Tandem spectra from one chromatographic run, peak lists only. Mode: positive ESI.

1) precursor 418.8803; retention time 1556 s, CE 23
115.8868 Th / 79
305.3258 Th / 77
350.1555 Th / 75
368.9322 Th / 100

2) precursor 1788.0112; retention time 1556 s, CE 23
160.6966 Th / 68
177.1916 Th / 78
248.3851 Th / 87
295.3746 Th / 76
576.4456 Th / 78
645.0702 Th / 86
944.3117 Th / 100
991.4371 Th / 92

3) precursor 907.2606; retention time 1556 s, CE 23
355.0705 Th / 100
429.0930 Th / 68
430.0909 Th / 76
453.4395 Th / 57
577.7769 Th / 59

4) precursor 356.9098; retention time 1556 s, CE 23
72.0034 Th / 100
88.9781 Th / 97
149.1479 Th / 99
253.2046 Th / 87
338.0903 Th / 98

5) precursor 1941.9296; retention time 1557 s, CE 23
216.6257 Th / 85
231.9170 Th / 87
370.8823 Th / 75
793.6951 Th / 82
1008.4186 Th / 100
1234.6510 Th / 90
1489.0767 Th / 82
1507.1715 Th / 85
1704.1711 Th / 94

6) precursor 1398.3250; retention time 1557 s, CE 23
164.3444 Th / 76
363.6061 Th / 83
555.9283 Th / 84
1110.7972 Th / 100

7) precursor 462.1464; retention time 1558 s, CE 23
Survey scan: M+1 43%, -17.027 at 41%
61.3500 Th / 97
65.5467 Th / 87
89.6556 Th / 91
95.7784 Th / 88
128.4845 Th / 89
185.6165 Th / 97
191.5937 Th / 88
250.8564 Th / 92
275.3492 Th / 82
396.6286 Th / 100

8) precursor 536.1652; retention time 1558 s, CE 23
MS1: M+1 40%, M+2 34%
217.9307 Th / 30
281.0510 Th / 52
299.0619 Th / 100
324.2154 Th / 38
415.0370 Th / 72
424.0034 Th / 36
503.1059 Th / 53
526.3301 Th / 42

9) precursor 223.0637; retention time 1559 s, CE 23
92.0293 Th / 16
133.8518 Th / 14
203.0447 Th / 14
220.1098 Th / 15
223.0634 Th / 100

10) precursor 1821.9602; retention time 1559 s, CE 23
256.5764 Th / 80
400.6383 Th / 93
441.8290 Th / 82
510.3049 Th / 84
521.5475 Th / 87
582.6793 Th / 89
745.8064 Th / 100
747.5320 Th / 94
1295.0022 Th / 95
1387.8777 Th / 82

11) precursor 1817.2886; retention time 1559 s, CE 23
169.9450 Th / 75
182.4662 Th / 75
230.5250 Th / 75
368.4755 Th / 86
759.9807 Th / 100
1087.7727 Th / 86
1145.4497 Th / 92
1451.2568 Th / 86
1627.9856 Th / 87
1797.3622 Th / 100

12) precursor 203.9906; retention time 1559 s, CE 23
70.0338 Th / 15
203.9905 Th / 100

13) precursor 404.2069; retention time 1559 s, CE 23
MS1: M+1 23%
75.9023 Th / 78
142.0903 Th / 96
250.9846 Th / 100
338.0044 Th / 97
404.2053 Th / 94

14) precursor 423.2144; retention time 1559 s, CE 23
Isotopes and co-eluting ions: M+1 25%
190.9214 Th / 7
258.8463 Th / 7
423.2144 Th / 100

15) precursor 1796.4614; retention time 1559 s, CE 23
293.2566 Th / 86
349.2751 Th / 98
407.7719 Th / 100
582.4894 Th / 87
720.6859 Th / 98

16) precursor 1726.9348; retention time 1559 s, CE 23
252.6620 Th / 86
507.8011 Th / 97
972.3864 Th / 97
1015.2567 Th / 100
1502.1678 Th / 98
1514.0642 Th / 100
1724.3682 Th / 97

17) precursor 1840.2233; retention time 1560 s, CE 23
229.7646 Th / 73
349.3772 Th / 75
716.4683 Th / 73
1789.8268 Th / 100

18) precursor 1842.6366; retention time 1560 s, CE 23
240.2416 Th / 80
540.5698 Th / 96
847.0244 Th / 83
1058.8794 Th / 83
1228.0312 Th / 82
1228.6057 Th / 87
1354.8868 Th / 100
1589.6967 Th / 97

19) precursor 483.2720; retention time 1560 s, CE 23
61.2853 Th / 65
72.2487 Th / 74
94.5703 Th / 61
122.3773 Th / 60
177.2834 Th / 66
181.5390 Th / 75
196.0071 Th / 60
202.0657 Th / 100
211.9406 Th / 62
230.4869 Th / 62

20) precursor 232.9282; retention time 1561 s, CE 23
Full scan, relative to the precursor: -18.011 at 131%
98.9153 Th / 97
102.9001 Th / 100
103.8697 Th / 95

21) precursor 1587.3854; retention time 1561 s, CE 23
172.3334 Th / 92
233.2273 Th / 79
259.7465 Th / 77
301.6197 Th / 78
318.8966 Th / 93
362.1872 Th / 96
375.3777 Th / 83
407.4871 Th / 100
445.2838 Th / 85
1462.2031 Th / 91

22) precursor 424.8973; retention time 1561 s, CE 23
55.5055 Th / 71
56.5231 Th / 100
58.1853 Th / 79
85.8351 Th / 77
89.3127 Th / 65
145.4068 Th / 73

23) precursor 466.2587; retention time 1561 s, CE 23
50.7402 Th / 71
55.0946 Th / 79
57.1707 Th / 77
66.3209 Th / 70
83.4350 Th / 71
88.9783 Th / 83
103.8218 Th / 72
131.5377 Th / 75
134.3345 Th / 89
188.3387 Th / 100

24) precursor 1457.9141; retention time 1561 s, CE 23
151.0697 Th / 90
159.8716 Th / 84
181.1877 Th / 86
273.0759 Th / 100
487.0459 Th / 83
501.2634 Th / 87
743.8986 Th / 92
759.3620 Th / 84
879.9518 Th / 85
1208.3694 Th / 98

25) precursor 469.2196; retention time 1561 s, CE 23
137.9030 Th / 38
141.9613 Th / 38
144.8452 Th / 37
185.0689 Th / 33
230.1078 Th / 33
469.2192 Th / 100

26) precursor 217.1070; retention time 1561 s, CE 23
68.9257 Th / 14
99.1331 Th / 18
155.0700 Th / 20
190.1307 Th / 16
217.1069 Th / 100

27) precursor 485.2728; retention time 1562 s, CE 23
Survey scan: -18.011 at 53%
51.8382 Th / 82
57.2964 Th / 81
62.7590 Th / 100
74.2994 Th / 86
77.5940 Th / 84
107.1081 Th / 80
112.6383 Th / 82
176.3888 Th / 82
257.4165 Th / 82
379.6163 Th / 91

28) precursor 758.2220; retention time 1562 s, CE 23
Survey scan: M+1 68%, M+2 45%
167.0556 Th / 14
221.0846 Th / 16
239.0954 Th / 21
281.0514 Th / 31
299.0620 Th / 100
355.0696 Th / 45
359.0279 Th / 40
415.0365 Th / 39
429.0885 Th / 72
503.1065 Th / 44

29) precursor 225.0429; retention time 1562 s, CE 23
158.8254 Th / 46
161.4880 Th / 44
225.0431 Th / 100

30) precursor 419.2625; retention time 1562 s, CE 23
58.9898 Th / 76
66.7293 Th / 100
70.0384 Th / 83
77.8632 Th / 92
107.4947 Th / 73
120.5791 Th / 90
303.5184 Th / 84
360.7920 Th / 83

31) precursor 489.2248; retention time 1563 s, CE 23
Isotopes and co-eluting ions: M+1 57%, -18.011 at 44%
55.5143 Th / 84
59.7733 Th / 78
63.3888 Th / 89
71.5389 Th / 76
109.5595 Th / 100
165.2816 Th / 79
203.9817 Th / 88
304.7872 Th / 94

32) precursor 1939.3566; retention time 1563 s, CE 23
214.4445 Th / 84
342.0388 Th / 77
348.4634 Th / 86
653.9946 Th / 97
832.7664 Th / 95
1010.8740 Th / 100
1434.3091 Th / 99

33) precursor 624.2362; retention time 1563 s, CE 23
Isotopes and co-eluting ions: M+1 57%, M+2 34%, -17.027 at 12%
193.2202 Th / 58
202.0657 Th / 100
239.0953 Th / 98
295.1045 Th / 97
317.2469 Th / 62
388.6718 Th / 59
403.6961 Th / 64
508.7383 Th / 70
539.2852 Th / 72

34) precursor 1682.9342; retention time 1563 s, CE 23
197.3684 Th / 73
208.6353 Th / 81
221.9961 Th / 85
331.3605 Th / 100
337.6987 Th / 81
609.5108 Th / 91
870.9361 Th / 83
1403.2822 Th / 91

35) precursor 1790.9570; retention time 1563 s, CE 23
157.1359 Th / 96
207.5237 Th / 100
212.6799 Th / 93
563.3187 Th / 83

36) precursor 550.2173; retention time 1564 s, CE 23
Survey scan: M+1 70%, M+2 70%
67.4736 Th / 92
79.7676 Th / 92
80.5450 Th / 100
109.2658 Th / 84
116.2774 Th / 96
160.3675 Th / 82
167.5952 Th / 81
200.6086 Th / 93
514.1100 Th / 88

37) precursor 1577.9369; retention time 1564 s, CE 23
256.3382 Th / 90
260.3046 Th / 78
370.3160 Th / 78
380.1419 Th / 81
541.6749 Th / 77
792.5564 Th / 84
1192.9177 Th / 96
1269.5607 Th / 100
1404.6267 Th / 92
1503.2646 Th / 77

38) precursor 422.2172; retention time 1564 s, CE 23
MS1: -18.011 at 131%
73.2066 Th / 90
100.5723 Th / 87
103.9636 Th / 76
119.2229 Th / 99
163.4964 Th / 89
236.7093 Th / 92
238.0417 Th / 97
252.0311 Th / 100

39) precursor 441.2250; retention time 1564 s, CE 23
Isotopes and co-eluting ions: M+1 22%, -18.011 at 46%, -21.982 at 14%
76.9579 Th / 4
93.0711 Th / 4
186.8590 Th / 4
341.0694 Th / 4
441.2246 Th / 100

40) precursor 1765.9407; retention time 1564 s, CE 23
207.6620 Th / 88
209.8221 Th / 75
284.5897 Th / 100
288.6244 Th / 83
296.6678 Th / 81
339.2129 Th / 92
637.9304 Th / 89
1025.0967 Th / 98

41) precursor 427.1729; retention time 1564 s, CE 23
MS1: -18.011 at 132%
138.8900 Th / 18
228.9617 Th / 15
378.0144 Th / 15
427.1740 Th / 100

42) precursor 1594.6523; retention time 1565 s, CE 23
166.5996 Th / 73
190.1495 Th / 74
223.4730 Th / 75
272.5887 Th / 71
356.3864 Th / 76
567.4682 Th / 70
568.3409 Th / 100

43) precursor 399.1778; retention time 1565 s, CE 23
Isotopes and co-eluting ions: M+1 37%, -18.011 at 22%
73.9309 Th / 2
78.0071 Th / 3
210.0703 Th / 3
399.1774 Th / 100

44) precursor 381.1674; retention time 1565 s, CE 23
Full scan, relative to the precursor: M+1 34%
88.9494 Th / 6
140.8588 Th / 7
203.0849 Th / 37
223.1450 Th / 7
269.0833 Th / 6
275.3218 Th / 7
307.7470 Th / 6
381.1671 Th / 100

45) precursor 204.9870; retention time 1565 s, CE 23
88.9781 Th / 24
89.0873 Th / 12
119.9080 Th / 11
204.9868 Th / 100

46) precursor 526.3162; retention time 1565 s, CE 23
65.8867 Th / 85
88.1109 Th / 86
111.0343 Th / 83
129.9521 Th / 100
170.0608 Th / 91

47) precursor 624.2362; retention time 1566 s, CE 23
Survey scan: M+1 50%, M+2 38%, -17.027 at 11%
72.9923 Th / 96
80.8678 Th / 87
153.0928 Th / 74
276.7127 Th / 82
356.7786 Th / 76
401.0647 Th / 91
432.9183 Th / 92
467.0351 Th / 100
507.4854 Th / 76
517.0466 Th / 85

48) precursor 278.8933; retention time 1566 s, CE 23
96.0766 Th / 54
107.9465 Th / 55
202.0888 Th / 100

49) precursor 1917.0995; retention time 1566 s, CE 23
196.8767 Th / 96
235.2831 Th / 82
267.7209 Th / 91
269.0484 Th / 100
284.7427 Th / 89
342.7732 Th / 93
380.5005 Th / 91
457.3731 Th / 88
1114.2748 Th / 97
1334.1233 Th / 98

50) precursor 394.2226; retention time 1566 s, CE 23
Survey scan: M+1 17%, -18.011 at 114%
162.2127 Th / 91
188.9153 Th / 87
352.8413 Th / 90
375.9194 Th / 100

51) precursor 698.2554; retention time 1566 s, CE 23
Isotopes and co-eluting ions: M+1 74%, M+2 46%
80.0570 Th / 43
81.1037 Th / 44
239.0948 Th / 72
295.1039 Th / 66
369.1226 Th / 100
449.0078 Th / 42
524.4331 Th / 43
543.4476 Th / 46

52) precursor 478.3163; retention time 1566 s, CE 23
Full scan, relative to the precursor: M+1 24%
121.0843 Th / 97
183.8301 Th / 89
217.2274 Th / 87
337.7159 Th / 100

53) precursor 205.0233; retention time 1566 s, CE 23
88.9782 Th / 19
119.0963 Th / 9
176.9920 Th / 9
196.8480 Th / 8
205.0234 Th / 100

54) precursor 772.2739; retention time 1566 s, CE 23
123.0344 Th / 68
175.9589 Th / 53
202.0889 Th / 100
213.2676 Th / 59
245.2457 Th / 66
248.7274 Th / 58
295.1052 Th / 74
302.0874 Th / 66
340.8280 Th / 65
649.7549 Th / 59

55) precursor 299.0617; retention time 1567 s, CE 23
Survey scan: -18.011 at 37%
57.9753 Th / 52
87.1119 Th / 47
182.1692 Th / 58
202.0888 Th / 78
225.1284 Th / 58
231.9121 Th / 53
299.0623 Th / 100

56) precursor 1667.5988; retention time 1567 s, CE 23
240.5086 Th / 85
294.0992 Th / 79
401.4818 Th / 89
456.3041 Th / 88
803.9174 Th / 100

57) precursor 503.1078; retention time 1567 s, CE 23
60.9029 Th / 21
109.1290 Th / 20
146.8235 Th / 21
149.0446 Th / 24
167.0554 Th / 36
246.9677 Th / 22
281.0510 Th / 38
299.0616 Th / 100
344.9743 Th / 23
415.0367 Th / 48

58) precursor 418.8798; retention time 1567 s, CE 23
80.0191 Th / 89
125.0916 Th / 92
143.8548 Th / 100
177.1149 Th / 73
300.9478 Th / 73
307.9313 Th / 72
367.8426 Th / 79

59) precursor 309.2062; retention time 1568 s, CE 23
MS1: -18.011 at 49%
55.4006 Th / 89
67.3797 Th / 92
100.3102 Th / 98
107.4094 Th / 100
108.3649 Th / 87
208.3141 Th / 88
216.3779 Th / 96
251.3560 Th / 87
276.7262 Th / 85
296.7567 Th / 89

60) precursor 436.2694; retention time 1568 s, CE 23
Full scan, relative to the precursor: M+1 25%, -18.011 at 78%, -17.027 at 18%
59.3201 Th / 91
61.3516 Th / 90
77.4507 Th / 98
77.7947 Th / 81
84.0562 Th / 80
90.5503 Th / 97
105.7503 Th / 77
121.5340 Th / 100
139.3353 Th / 91
163.4484 Th / 85

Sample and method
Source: Homo sapiens
Acquired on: Thermo Orbitrap Exploris 240
Study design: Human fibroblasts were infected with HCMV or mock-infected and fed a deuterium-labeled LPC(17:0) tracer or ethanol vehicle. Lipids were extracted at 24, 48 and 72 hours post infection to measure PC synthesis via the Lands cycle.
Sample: treatment: HCMV infection (TB40/E-GFP); time: 72 hours post infection; material: cultured fibroblast cells; strain: HFF-hTERT fibroblasts; sample source: Primary human fibroblast cells (HFF)
Project: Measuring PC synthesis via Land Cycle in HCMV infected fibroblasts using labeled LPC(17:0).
